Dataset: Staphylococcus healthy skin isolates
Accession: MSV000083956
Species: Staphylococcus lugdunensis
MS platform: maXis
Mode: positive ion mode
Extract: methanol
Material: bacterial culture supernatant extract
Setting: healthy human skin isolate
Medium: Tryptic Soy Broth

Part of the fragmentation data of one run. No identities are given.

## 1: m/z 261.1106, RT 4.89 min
mass: [136.067,137.082,153.090,213.964,219.105,220.062,220.088,227.058,261.110]
intensity: [45.1,19.6,16.1,27.1,21.6,7.8,14.1,18.4,100.0]

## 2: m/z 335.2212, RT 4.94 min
mass: [167.996,185.070,212.111,220.128,224.064,255.011,264.107,292.114,311.135,313.090,317.150,335.217]
intensity: [6.1,10.7,10.1,8.8,14.0,6.3,11.8,10.1,11.2,8.5,11.6,100.0]

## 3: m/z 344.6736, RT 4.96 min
mass: [110.070,116.068,117.050,163.083,182.102,183.153,210.156,222.060,230.118,234.766,243.137,250.066,250.111,256.130,261.243,267.084,268.033,268.068,269.076,296.167,311.203,317.907,326.016,335.146,336.149,337.159,343.147]
intensity: [10.3,100.0,9.3,18.2,6.7,14.3,4.8,8.9,11.7,8.5,10.7,5.9,16.0,5.9,6.5,10.7,8.7,40.6,11.9,8.3,6.1,12.3,12.3,42.8,8.5,9.1,9.5]

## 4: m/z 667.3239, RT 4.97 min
mass: [96.908,167.065,202.100,216.131,229.157,235.151,263.145,264.119,265.111,266.128,280.183,283.080,288.867,292.105,293.115,338.084,341.181,342.123,342.178,344.930,358.198,360.814,371.180,535.316,547.340,554.171,567.261,631.150]
intensity: [15.2,21.2,13.5,9.2,12.3,11.3,13.7,31.1,19.5,9.4,12.8,13.7,11.8,100.0,20.7,12.8,14.9,10.8,13.0,13.3,8.9,15.7,16.9,11.6,11.8,9.9,11.8,10.1]

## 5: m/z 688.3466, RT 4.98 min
mass: [134.092,162.100,171.099,180.076,183.151,211.142,226.118,230.156,245.130,251.062,267.137,268.072,269.076,314.118,326.205,326.271,327.208,335.142,336.149,357.236,363.146,364.163,390.167,414.997,539.000,573.281,574.283,585.338]
intensity: [23.3,29.0,21.8,32.3,42.8,100.0,19.9,28.6,21.8,20.7,20.3,66.9,26.3,21.4,89.1,36.5,38.0,59.8,37.2,19.5,72.9,23.3,25.9,20.3,19.9,31.6,29.7,22.6]

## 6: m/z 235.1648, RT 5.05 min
mass: [208.149,218.075,235.164]
intensity: [9.0,4.8,100.0]

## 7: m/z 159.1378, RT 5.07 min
mass: [89.055,97.957,103.074,136.040,139.013,159.140]
intensity: [4.8,10.5,7.8,8.7,8.9,100.0]

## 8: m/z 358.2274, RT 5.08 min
mass: [167.934,182.111,203.049,221.097,226.030,227.201,237.111,260.074,260.114,275.163,289.059,299.112,299.154,312.142,312.985,313.051,322.208,342.187,343.141,343.205,345.217,358.229]
intensity: [11.7,11.5,7.4,9.7,8.6,9.0,11.7,7.4,10.4,10.8,9.0,10.6,14.0,6.1,10.1,9.5,10.6,10.6,14.6,10.4,8.6,100.0]

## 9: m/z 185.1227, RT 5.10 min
mass: [127.112,166.015,166.042,185.123]
intensity: [9.2,15.2,21.7,100.0]

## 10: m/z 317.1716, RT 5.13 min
mass: [137.090,148.065,188.140,263.236,269.045,297.257,308.053,315.153]
intensity: [100.0,64.9,75.5,57.9,52.6,82.5,68.4,19.3]

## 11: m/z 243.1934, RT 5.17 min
mass: [83.089,109.098,130.105,169.074,179.163,189.163,198.125,215.039,225.142,243.191]
intensity: [8.2,9.5,7.7,7.7,7.2,6.0,4.7,8.2,3.9,100.0]

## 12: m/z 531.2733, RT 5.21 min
mass: [119.084,120.086,133.064,263.127,307.112,397.199,531.272]
intensity: [100.0,9.5,8.5,19.7,6.0,9.0,22.7]

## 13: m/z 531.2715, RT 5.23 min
mass: [91.051,103.034,111.039,118.051,118.087,119.084,120.088,133.063,135.079,172.119,189.123,229.126,229.156,232.154,235.154,236.150,248.140,263.132,264.129,273.170,280.101,300.117,302.152,307.113,308.125,397.194,415.211,531.279]
intensity: [8.6,7.4,5.7,8.4,11.8,100.0,15.0,23.6,14.7,8.5,7.2,5.8,7.4,6.1,7.0,7.2,5.6,8.0,10.8,9.0,8.4,7.0,6.0,7.3,7.3,16.0,12.7,16.9]

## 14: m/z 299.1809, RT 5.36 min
mass: [127.912,217.122,239.121,239.231,257.254,258.250,279.242,281.210,283.067,299.180]
intensity: [3.8,16.8,11.0,15.1,18.0,15.9,10.1,13.9,18.0,100.0]

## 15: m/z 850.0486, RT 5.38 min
mass: [175.995,227.931,235.143,239.993,243.933,244.090,253.151,286.047,294.873,299.924,319.914,387.149,411.911,415.171,437.165,439.302,487.213,553.681,577.164,626.768,675.977,774.090,807.930,808.001,808.891,808.996,809.940,850.051]
intensity: [5.9,6.5,7.2,11.8,10.9,9.0,7.2,8.0,8.4,7.3,6.5,8.2,6.8,6.3,6.3,6.5,6.9,6.9,6.3,6.3,11.9,8.8,35.1,100.0,6.9,28.5,7.5,30.5]

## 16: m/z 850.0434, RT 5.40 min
mass: [227.922,245.936,246.915,248.891,296.164,329.973,333.032,338.925,351.306,360.931,361.910,371.981,431.952,442.011,470.944,471.896,488.222,541.975,543.962,563.973,675.927,675.979,693.978,808.002,809.008,810.980,818.201,850.052]
intensity: [17.5,9.0,12.7,14.4,14.8,23.3,11.2,8.8,9.4,8.8,9.0,11.7,23.3,8.5,9.6,12.3,9.6,9.4,14.2,15.6,9.2,29.4,8.5,100.0,22.7,10.4,9.8,38.1]

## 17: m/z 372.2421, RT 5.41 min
mass: [220.107,223.102,233.112,235.860,237.131,237.263,253.197,272.216,294.905,296.106,330.083,331.125,340.137,340.173,341.391,356.206,357.226,358.215,360.170,372.246]
intensity: [11.1,6.9,11.5,8.2,13.2,6.5,9.2,11.9,2.1,9.0,10.3,10.3,3.1,6.3,2.3,15.9,6.5,7.7,6.5,100.0]

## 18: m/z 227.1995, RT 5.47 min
mass: [109.104,121.101,135.120,183.171,191.171,211.096,227.196]
intensity: [10.6,5.5,7.9,9.5,19.1,20.2,100.0]

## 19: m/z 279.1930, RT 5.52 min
mass: [82.023,149.013,197.129,219.071,236.124,251.077,253.087,276.074]
intensity: [100.0,53.9,100.0,36.9,27.7,35.4,64.6,24.6]

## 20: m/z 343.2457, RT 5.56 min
mass: [116.069,132.107,243.123,244.820,293.104,297.201,319.021,341.067,341.164,343.245]
intensity: [10.2,14.6,9.9,6.5,8.3,9.5,4.4,9.1,6.8,100.0]

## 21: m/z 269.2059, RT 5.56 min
mass: [97.061,105.068,151.094,172.005,173.143,200.114,202.072,211.146,216.955,248.134,251.203,252.209,253.224]
intensity: [15.6,21.2,24.5,21.7,22.2,17.9,16.0,21.7,20.3,19.3,100.0,21.2,11.3]

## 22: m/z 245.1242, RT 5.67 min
mass: [120.077,163.023,181.069,209.147,227.995]
intensity: [80.6,93.1,83.3,50.0,100.0]

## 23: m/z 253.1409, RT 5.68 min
mass: [109.104,165.053,197.056,197.079,198.027,221.112,237.222,253.139]
intensity: [17.3,57.0,10.1,27.8,3.4,21.1,32.7,100.0]

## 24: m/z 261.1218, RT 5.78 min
mass: [188.002,203.147,204.053,245.122,261.122]
intensity: [20.1,22.9,14.1,17.7,100.0]

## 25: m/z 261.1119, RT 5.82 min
mass: [175.034,215.027,219.104,224.897,233.099,240.019,256.050]
intensity: [96.3,100.0,83.3,61.1,74.1,51.8,22.2]

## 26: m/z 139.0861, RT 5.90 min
mass: [80.948,109.076,121.076,139.083]
intensity: [4.3,21.6,17.3,100.0]

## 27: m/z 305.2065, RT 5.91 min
mass: [210.850,222.213,243.970,246.117,259.036,305.206]
intensity: [8.4,10.5,6.5,10.5,14.0,100.0]

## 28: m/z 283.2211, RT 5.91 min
mass: [107.086,121.100,183.132,190.160,197.084,242.014,243.048,247.210,265.218,278.815,283.224]
intensity: [15.1,18.9,21.2,11.5,17.2,16.2,16.2,4.0,66.7,13.5,100.0]

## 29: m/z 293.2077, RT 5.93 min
mass: [165.140,177.041,233.123,235.163,241.017,251.146,257.229,270.935,291.198,293.205]
intensity: [11.7,13.6,16.3,12.2,10.0,5.3,13.2,5.5,8.6,100.0]

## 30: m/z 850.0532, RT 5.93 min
mass: [164.927,173.997,208.085,211.058,228.899,245.935,246.919,254.966,272.121,299.926,324.158,332.011,339.945,543.968,549.977,551.277,585.218,628.893,675.960,677.967,695.996,757.032,807.927,807.996,808.998,810.962,847.830,850.051]
intensity: [9.9,10.1,8.7,8.9,14.5,9.3,10.3,9.7,14.9,13.9,9.3,9.3,8.5,13.5,10.1,8.5,12.1,7.8,9.5,9.5,17.7,8.9,16.7,100.0,17.1,8.1,8.9,63.6]

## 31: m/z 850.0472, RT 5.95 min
mass: [212.144,248.908,271.926,288.926,330.188,344.937,357.866,359.938,389.853,389.962,428.172,429.940,432.934,446.927,449.957,523.878,544.947,605.054,675.982,693.994,799.260,807.659,807.918,808.003,809.948,810.054,846.771,850.043]
intensity: [9.7,7.3,8.8,12.1,12.8,8.7,11.3,14.4,11.6,9.7,9.7,7.3,7.3,8.8,8.7,7.1,10.4,9.5,29.6,8.8,7.1,8.3,9.7,100.0,7.5,11.6,13.0,31.9]

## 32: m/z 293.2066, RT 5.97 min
mass: [179.094,221.007,235.155,264.203,271.066,277.178,291.158,291.189]
intensity: [62.9,74.1,79.6,70.4,64.8,100.0,35.2,92.6]

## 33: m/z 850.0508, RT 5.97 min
mass: [227.922,233.142,234.958,235.099,245.938,259.943,319.893,329.979,339.932,348.961,482.991,543.955,563.974,565.222,584.954,621.305,655.973,675.910,675.988,677.013,679.966,702.360,789.964,807.993,808.958,809.014,847.313,850.054]
intensity: [7.6,5.9,5.6,6.8,7.0,6.1,9.1,6.5,6.9,5.8,5.8,10.2,8.5,6.6,6.4,6.0,5.4,9.6,15.2,6.1,5.5,6.5,5.4,100.0,6.9,11.2,5.8,28.7]

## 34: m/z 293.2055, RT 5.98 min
mass: [82.946,179.058,209.015,221.110,277.170,293.204]
intensity: [6.3,8.5,7.6,8.3,9.8,100.0]

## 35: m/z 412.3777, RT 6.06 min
mass: [142.936,312.292,327.156,331.211,356.260,371.160,377.319,395.359]
intensity: [71.0,72.6,51.6,61.3,93.6,72.6,62.9,100.0]

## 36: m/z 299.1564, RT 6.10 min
mass: [186.956,198.028,235.164,257.231,259.059,260.938,277.074,281.807,282.270,282.903,297.221]
intensity: [38.4,86.5,73.0,44.2,100.0,61.5,92.3,86.5,96.1,75.0,63.4]

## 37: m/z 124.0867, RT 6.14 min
mass: [124.042,124.083]
intensity: [11.0,100.0]

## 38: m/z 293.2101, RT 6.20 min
mass: [121.116,193.137,241.005,251.134,264.319,291.230,293.208]
intensity: [3.8,8.8,6.5,6.3,1.7,5.7,100.0]

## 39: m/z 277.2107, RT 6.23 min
mass: [80.950,173.149,219.105,231.048,235.942,258.946,270.915,277.212]
intensity: [12.3,14.2,12.6,13.4,5.0,12.0,10.6,100.0]

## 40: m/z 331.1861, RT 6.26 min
mass: [91.051,185.160,186.143,248.896,275.126,276.123]
intensity: [36.4,43.6,42.1,27.2,100.0,16.4]

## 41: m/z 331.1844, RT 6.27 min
mass: [223.058,235.193,255.163,275.077,275.123,329.024,331.187]
intensity: [6.4,10.9,10.3,18.5,32.2,6.0,100.0]

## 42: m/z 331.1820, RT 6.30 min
mass: [189.117,207.126,217.981,259.091,275.117,276.118,283.131,307.079,323.056,328.185,329.185,329.376,331.181]
intensity: [9.9,8.3,10.7,6.0,26.8,14.1,7.1,8.9,5.2,8.7,9.7,6.7,100.0]

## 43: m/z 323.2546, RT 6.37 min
mass: [97.094,206.060,209.121,279.028,283.262,300.055,317.106,323.250]
intensity: [11.4,11.4,10.6,7.6,4.8,20.8,5.8,100.0]

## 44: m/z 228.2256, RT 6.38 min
mass: [102.093,181.071,181.099,209.091,209.154,210.116,211.110]
intensity: [48.2,54.2,59.1,86.7,14.5,54.2,100.0]

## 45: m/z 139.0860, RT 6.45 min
mass: [121.061,139.086]
intensity: [13.1,100.0]

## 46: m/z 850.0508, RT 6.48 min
mass: [205.117,227.926,247.012,247.918,254.970,256.967,262.068,262.942,287.971,317.939,359.891,419.863,429.955,452.953,459.157,514.909,543.932,583.930,590.963,605.121,639.750,640.818,668.426,677.005,677.991,807.860,807.987,809.000]
intensity: [12.2,10.1,13.8,7.8,9.9,7.8,13.6,8.3,14.3,8.7,10.8,17.2,13.8,11.0,8.3,12.0,8.7,8.5,13.3,9.4,8.0,8.5,10.1,9.2,12.0,9.9,100.0,20.0]

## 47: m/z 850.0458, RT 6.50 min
mass: [227.929,246.911,258.966,272.016,299.897,319.955,323.238,337.202,338.204,343.228,368.996,372.977,395.187,429.937,430.972,467.379,472.976,561.977,563.805,563.944,675.951,675.984,695.975,749.852,807.821,807.996,809.009,850.045]
intensity: [13.7,8.1,8.1,7.6,7.8,8.7,10.2,10.4,7.9,7.8,8.9,9.1,10.5,8.1,12.9,9.2,10.0,7.2,9.8,11.3,8.1,17.6,8.9,14.2,7.0,100.0,26.2,56.2]

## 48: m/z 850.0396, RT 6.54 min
mass: [220.953,229.899,235.976,244.877,245.933,247.929,248.905,266.928,337.948,339.935,387.012,409.901,431.954,441.963,449.964,451.954,500.991,543.926,563.997,637.253,675.944,675.987,676.963,771.413,795.237,807.998,808.992,850.051]
intensity: [10.3,10.3,7.1,9.0,16.2,10.1,10.3,7.8,7.0,9.9,8.9,6.4,11.3,9.6,6.4,7.5,7.1,16.9,8.7,7.3,14.1,14.3,10.3,7.3,6.4,100.0,13.6,33.0]

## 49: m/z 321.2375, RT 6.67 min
mass: [195.118,231.085,275.207,302.267,321.234]
intensity: [6.9,5.1,4.1,5.2,100.0]

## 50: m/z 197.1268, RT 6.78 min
mass: [87.047,99.065,125.105,154.059,157.101,169.136,193.136,197.125]
intensity: [10.7,6.5,5.4,7.9,5.5,6.7,3.5,100.0]

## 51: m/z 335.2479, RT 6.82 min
mass: [97.063,142.125,156.051,191.073,200.084,275.161,310.893,319.264]
intensity: [60.4,83.0,100.0,94.3,96.2,88.7,71.7,98.1]
